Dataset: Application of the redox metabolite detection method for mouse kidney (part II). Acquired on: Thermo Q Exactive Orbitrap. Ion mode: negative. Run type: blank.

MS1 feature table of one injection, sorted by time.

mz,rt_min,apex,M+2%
252.616,1.00,1.0e5,-
249.170,1.00,9.8e4,-
341.151,1.00,9.8e4,-
313.148,1.00,8.8e4,-
392.172,1.00,8.5e4,-
286.145,1.00,7.9e4,-
345.182,1.02,7.6e4,-
351.145,1.03,2.4e5,-
125.061,1.03,1.9e5,-
203.056,1.03,1.8e5,-
105.019,1.03,1.7e5,-
200.585,1.03,1.7e5,-
169.053,1.03,1.5e5,-
258.098,1.03,1.5e5,-
405.212,1.03,1.2e5,-
156.895,1.03,1.1e5,-
325.193,1.03,1.1e5,-
274.156,1.03,1.0e5,-
307.146,1.03,7.4e4,-
237.144,1.05,1.9e5,-
292.119,1.05,1.9e5,-
105.936,1.05,1.6e5,-
274.145,1.05,1.5e5,-
291.087,1.05,1.2e5,-
309.182,1.05,1.1e5,-
225.149,1.05,1.1e5,-
325.176,1.05,9.1e4,-
325.141,1.05,9.1e4,-
313.165,1.05,8.8e4,-
287.114,1.05,8.7e4,-
227.129,1.05,8.0e4,-
472.253,1.05,6.9e4,-
249.113,1.05,6.8e4,-
166.047,1.08,3.6e5,-
306.182,1.08,2.0e5,-
153.092,1.08,1.9e5,-
155.084,1.08,1.8e5,-
132.868,1.08,1.8e5,-
252.124,1.08,1.8e5,-
113.024,1.08,1.8e5,-
239.201,1.08,1.6e5,-
242.118,1.08,1.4e5,-
241.072,1.08,1.2e5,-
399.203,1.08,1.1e5,-
290.103,1.08,1.0e5,-
390.177,1.08,8.8e4,-
228.096,1.08,8.2e4,-
362.176,1.08,8.1e4,-
381.171,1.08,7.6e4,-
338.161,1.08,6.8e4,-
120.548,1.10,2.5e5,-
374.198,1.10,2.4e5,-
137.024,1.10,2.4e5,-
172.061,1.10,2.2e5,-
437.229,1.10,2.1e5,-
222.113,1.10,2.0e5,-
139.076,1.10,1.7e5,-
211.117,1.10,1.6e5,-
467.240,1.10,1.6e5,-
201.113,1.10,1.5e5,-
177.066,1.10,1.5e5,-
131.071,1.10,1.4e5,-
239.156,1.10,1.4e5,-
327.109,1.10,1.2e5,-
339.135,1.10,1.2e5,-
285.152,1.10,1.1e5,-
427.229,1.10,1.1e5,-
226.128,1.10,1.1e5,-
329.124,1.10,1.0e5,-
461.240,1.10,1.0e5,-
293.103,1.10,1.0e5,-
407.186,1.10,9.4e4,-
380.173,1.10,7.7e4,-
240.131,1.10,7.7e4,-
499.263,1.10,7.3e4,-
267.143,1.10,7.2e4,-
404.208,1.13,4.3e5,-
268.119,1.13,3.8e5,-
167.054,1.13,3.4e5,-
282.134,1.13,2.6e5,-
407.219,1.13,2.5e5,-
103.004,1.13,2.0e5,-
184.098,1.13,1.9e5,-
346.166,1.13,1.9e5,-
193.106,1.13,1.8e5,-
315.164,1.13,1.8e5,-
111.045,1.13,1.7e5,-
281.150,1.13,1.5e5,-
291.135,1.13,1.4e5,-
274.108,1.13,1.4e5,-
363.145,1.13,1.3e5,-
189.040,1.13,1.3e5,-
259.082,1.13,1.2e5,-
252.087,1.13,1.1e5,-
349.176,1.13,1.0e5,-
251.140,1.13,1.0e5,-
538.277,1.13,9.9e4,-
290.151,1.13,9.7e4,-
348.161,1.13,9.4e4,-
352.176,1.13,8.8e4,-
353.172,1.13,8.8e4,-
270.252,1.13,8.5e4,-
240.103,1.13,8.3e4,-
275.099,1.13,7.9e4,-
392.173,1.13,7.8e4,-
324.117,1.13,7.7e4,-
417.180,1.14,8.4e4,-
298.129,1.15,4.2e5,-
211.097,1.15,2.4e5,-
340.176,1.15,2.0e5,-
108.082,1.15,2.0e5,-
75.045,1.15,1.8e5,-
299.113,1.15,1.4e5,-
167.051,1.15,1.4e5,-
285.134,1.15,1.2e5,-
279.135,1.15,1.1e5,-
430.202,1.15,1.1e5,-
244.985,1.15,1.1e5,-
396.167,1.15,1.0e5,-
325.176,1.15,1.0e5,-
234.158,1.15,9.3e4,-
245.138,1.15,9.0e4,-
273.124,1.15,9.0e4,-
350.170,1.15,8.4e4,-
292.166,1.15,7.7e4,-
418.202,1.15,7.4e4,-
504.191,1.15,7.1e4,-
307.130,1.17,1.2e5,-
332.150,1.17,8.6e4,-
409.213,1.17,3.7e5,-
426.225,1.17,3.5e5,-
343.166,1.17,2.8e5,-
276.132,1.17,1.9e5,-
126.092,1.17,1.8e5,-
312.172,1.17,1.7e5,-
343.138,1.17,1.6e5,-
557.272,1.17,1.5e5,-
169.053,1.17,1.5e5,-
166.023,1.17,1.4e5,-
407.230,1.17,1.3e5,-
265.119,1.17,1.2e5,-
307.145,1.17,1.2e5,-
301.149,1.17,1.2e5,-
420.170,1.17,1.1e5,-
453.225,1.17,1.1e5,-
359.170,1.17,1.1e5,-
265.155,1.17,9.8e4,-
624.316,1.17,7.9e4,-
240.132,1.17,7.8e4,-
255.107,1.17,7.7e4,-
288.172,1.19,1.1e5,-
342.171,1.20,4.1e5,-
166.062,1.20,3.8e5,-
477.273,1.20,3.6e5,-
414.192,1.20,2.7e5,-
270.098,1.20,2.5e5,-
125.900,1.20,2.2e5,-
345.154,1.20,2.1e5,-
283.166,1.20,1.9e5,-
257.129,1.20,1.4e5,-
191.129,1.20,1.4e5,-
280.236,1.20,1.2e5,-
350.160,1.20,1.2e5,-
298.046,1.20,1.1e5,-
291.087,1.20,1.1e5,-
329.124,1.20,1.0e5,-
309.182,1.20,8.4e4,-
290.103,1.20,8.2e4,-
309.280,1.20,8.1e4,-
433.221,1.20,8.1e4,-
340.140,1.20,7.5e4,-
249.170,1.20,7.4e4,-
418.187,1.22,4.1e5,-
80.965,1.22,1.8e5,-
155.035,1.22,1.7e5,-
379.188,1.22,1.5e5,-
395.390,1.22,1.2e5,-
88.004,1.22,1.2e5,-
245.122,1.22,1.0e5,-
325.176,1.22,1.0e5,-
284.114,1.22,1.0e5,-
275.140,1.22,8.4e4,-
249.113,1.22,7.6e4,-
352.176,1.22,7.3e4,-
213.077,1.25,3.8e5,-
216.088,1.25,2.5e5,-
243.106,1.25,1.9e5,-
181.062,1.25,1.8e5,-
478.275,1.25,1.7e5,-
392.208,1.25,1.6e5,-
231.087,1.25,1.5e5,-
249.124,1.25,1.5e5,-
313.129,1.25,1.4e5,-
340.204,1.25,1.2e5,-
312.164,1.25,1.2e5,-
272.113,1.25,1.1e5,-
292.166,1.25,1.1e5,-
383.171,1.25,1.0e5,-
253.108,1.25,9.8e4,-
431.030,1.25,9.5e4,-
340.156,1.25,9.1e4,-
273.076,1.25,9.0e4,-
391.160,1.25,8.3e4,-
270.252,1.25,8.1e4,-
464.241,1.25,8.1e4,-
411.177,1.25,7.2e4,-
240.113,1.27,2.4e5,-
156.091,1.27,2.2e5,-
131.035,1.27,1.9e5,-
125.900,1.27,1.8e5,-
105.936,1.27,1.6e5,-
342.156,1.27,1.5e5,-
238.073,1.27,1.5e5,-
324.145,1.27,1.4e5,-
259.082,1.27,1.2e5,-
343.175,1.27,1.2e5,-
280.622,1.27,1.0e5,-
274.156,1.27,9.0e4,-
352.165,1.27,7.6e4,-
411.193,1.27,7.0e4,-
237.224,1.27,6.9e4,-
196.984,1.30,2.2e5,-
179.082,1.30,1.8e5,-
242.119,1.30,1.5e5,-
204.087,1.30,1.3e5,-
229.108,1.30,1.2e5,-
252.616,1.30,1.2e5,-
398.216,1.30,1.1e5,-
297.243,1.30,1.1e5,-
471.234,1.30,1.0e5,-
305.212,1.30,9.6e4,-
340.141,1.30,9.1e4,-
416.208,1.30,9.0e4,-
324.117,1.30,8.9e4,-
479.287,1.30,8.5e4,-
371.161,1.30,7.9e4,-
325.141,1.30,7.8e4,-
308.047,1.30,7.1e4,-
464.992,1.30,6.9e4,-
257.239,1.30,6.9e4,-
168.082,1.32,3.8e5,-
166.047,1.32,3.7e5,-
314.140,1.32,2.4e5,-
301.129,1.32,2.2e5,-
315.164,1.32,1.3e5,-
277.155,1.32,1.2e5,-
311.133,1.32,1.1e5,-
339.135,1.32,1.1e5,-
142.051,1.32,9.9e4,-
255.124,1.32,9.8e4,-
237.151,1.32,8.2e4,-
327.145,1.32,8.1e4,-
234.158,1.32,7.5e4,-
251.104,1.32,7.3e4,-
286.145,1.32,7.3e4,-
257.138,1.32,7.2e4,-
225.113,1.32,6.5e4,-
181.062,1.34,2.3e5,-
127.040,1.34,1.7e5,-
366.179,1.34,1.6e5,-
249.124,1.34,1.6e5,-
182.082,1.34,1.5e5,-
228.096,1.34,1.3e5,-
237.105,1.34,1.2e5,-
241.072,1.34,1.2e5,-
259.097,1.34,1.1e5,-
360.145,1.34,1.1e5,-
336.145,1.34,9.5e4,-
481.235,1.34,9.5e4,-
384.185,1.34,7.7e4,-
323.151,1.34,7.7e4,-
326.270,1.34,7.5e4,-
373.166,1.34,6.9e4,-
225.186,1.37,2.5e5,-
384.166,1.37,1.7e5,-
113.024,1.37,1.4e5,-
309.280,1.37,1.2e5,-
410.217,1.37,1.2e5,-
236.174,1.37,1.1e5,-
287.113,1.37,9.1e4,-
331.140,1.37,8.9e4,-
472.253,1.37,8.8e4,-
369.203,1.37,8.6e4,-
276.096,1.37,8.6e4,-
285.134,1.37,8.3e4,-
299.259,1.37,8.1e4,-
552.293,1.37,7.9e4,-
363.156,1.37,7.5e4,-
280.119,1.39,7.6e4,-
166.047,1.39,3.3e5,-
262.116,1.39,2.8e5,-
181.087,1.39,1.9e5,-
196.061,1.39,1.8e5,-
476.241,1.39,1.3e5,-
122.033,1.39,1.2e5,-
275.099,1.39,1.2e5,-
237.223,1.39,1.1e5,-
237.147,1.39,1.1e5,-
385.198,1.39,1.1e5,-
380.173,1.39,9.8e4,-
624.316,1.39,9.6e4,-
262.108,1.39,9.6e4,-
241.119,1.39,8.7e4,-
340.140,1.39,8.5e4,-
272.114,1.39,8.2e4,-
245.123,1.39,7.4e4,-
227.129,1.39,7.3e4,-
271.082,1.39,7.2e4,-
391.160,1.39,7.2e4,-
354.156,1.39,7.0e4,-
253.145,1.39,6.8e4,-
272.092,1.41,9.1e4,-
167.054,1.42,4.1e5,-
254.221,1.42,2.7e5,-
271.119,1.42,2.5e5,-
256.119,1.42,2.2e5,-
145.102,1.42,2.1e5,-
461.160,1.42,2.0e5,-
241.108,1.42,1.7e5,-
248.054,1.42,1.6e5,-
360.145,1.42,1.4e5,-
282.098,1.42,1.3e5,-
324.117,1.42,1.3e5,-
261.098,1.42,1.2e5,-
319.140,1.42,1.2e5,-
309.182,1.42,1.1e5,-
352.195,1.42,1.1e5,-
336.145,1.42,1.1e5,-
331.130,1.42,1.0e5,-
433.222,1.42,9.8e4,-
249.113,1.42,9.8e4,-
221.082,1.42,9.7e4,-
429.177,1.42,9.5e4,-
348.161,1.42,9.4e4,-
325.176,1.42,9.3e4,-
315.144,1.42,9.1e4,-
294.179,1.42,8.5e4,-
353.172,1.42,8.5e4,-
338.151,1.42,7.9e4,-
500.277,1.42,7.6e4,-
460.219,1.44,2.3e5,-
277.127,1.44,2.1e5,-
326.140,1.44,2.0e5,-
347.150,1.44,1.8e5,-
80.965,1.44,1.8e5,-
126.092,1.44,1.7e5,-
286.629,1.44,1.4e5,-
209.082,1.44,1.3e5,-
296.150,1.44,1.3e5,-
566.289,1.44,1.2e5,-
188.072,1.44,1.2e5,-
407.172,1.44,1.1e5,-
249.170,1.44,1.1e5,-
130.931,1.44,1.1e5,-
116.934,1.44,1.0e5,-
387.167,1.44,9.1e4,-
416.208,1.44,8.9e4,-
453.224,1.44,8.8e4,-
327.119,1.44,8.0e4,-
454.318,1.44,7.8e4,-
541.276,1.44,7.4e4,-
279.143,1.44,6.5e4,-
311.177,1.47,2.0e5,-
137.024,1.47,1.6e5,-
241.072,1.47,1.6e5,-
132.868,1.47,1.6e5,-
274.156,1.47,1.3e5,-
247.097,1.47,1.2e5,-
430.202,1.47,1.2e5,-
327.109,1.47,1.2e5,-
201.113,1.47,1.1e5,-
257.102,1.47,1.1e5,-
359.170,1.47,1.1e5,-
343.175,1.47,1.0e5,-
298.144,1.47,9.9e4,-
239.159,1.47,9.6e4,-
337.177,1.47,9.0e4,-
362.176,1.47,8.5e4,-
546.253,1.47,8.2e4,-
247.137,1.47,8.2e4,-
321.146,1.47,7.6e4,-
446.203,1.47,7.5e4,-
185.118,1.49,2.0e5,-
292.166,1.49,1.4e5,-
273.133,1.49,1.2e5,-
329.288,1.49,1.2e5,-
279.135,1.49,1.2e5,-
229.108,1.49,1.0e5,-
444.199,1.49,1.0e5,-
265.155,1.49,8.4e4,-
344.170,1.49,8.2e4,-
349.186,1.49,7.5e4,-
413.208,1.49,6.3e4,-
351.193,1.51,2.8e5,-
471.250,1.51,2.2e5,-
103.999,1.51,1.6e5,-
96.960,1.51,1.6e5,-
194.054,1.51,1.6e5,-
149.061,1.51,1.5e5,-
174.077,1.51,1.4e5,-
